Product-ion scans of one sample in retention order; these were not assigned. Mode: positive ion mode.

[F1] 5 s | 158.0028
m/z (Th): 55.9348 78.9971 90.9476 97.0075 106.9919 125.0024 128.9506 135.9453 146.9612 153.9558
I: 13 10 3 44 47 100 14 6 8 4

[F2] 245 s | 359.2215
m/z (Th): 55.0546 67.0546 69.0702 79.0544 81.0700 91.0543 93.0699 95.0855 105.0698 107.0855 109.1012 117.0698 119.0855 121.1012 129.0697 131.0855 133.1009 143.0856 145.1012 157.1012 341.2128 359.2260
I: 44 61 44 74 100 76 93 84 62 76 48 52 67 46 50 74 57 52 53 47 47 44

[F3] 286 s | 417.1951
m/z (Th): 56.9652 81.0699 86.0599 89.0597 93.0699 95.0854 109.1010 119.0854 121.1010 216.1055 230.1206 242.1203 251.0947 261.0789 273.1161 279.0895 288.1258 291.1254 301.1102 341.1423 381.1726 417.1916
I: 26 20 14 15 18 20 17 16 15 26 14 17 34 17 27 15 15 14 26 18 36 100

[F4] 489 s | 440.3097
m/z (Th): 62.9821 69.0701 81.0699 85.0284 95.0853 283.2622 340.3213 440.3106
I: 3 1 1 2 1 1 1 100

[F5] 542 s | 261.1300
m/z (Th): 175.0625 261.1303
I: 2 100

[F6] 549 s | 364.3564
m/z (Th): 57.0703 67.9928 69.0702 86.9390 89.0862 140.0732 273.8634 346.3303 364.3580
I: 9 5 5 5 6 5 7 6 100

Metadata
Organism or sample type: Homo sapiens
Instrument: Q Exactive
Study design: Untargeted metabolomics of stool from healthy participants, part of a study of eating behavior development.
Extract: ethanol-water (9:1)
Method: C18 RP-UHPLC, Q Exactive, positive mode
Clinical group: healthy
Material: stool
Project: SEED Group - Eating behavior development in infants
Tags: Metabolomics
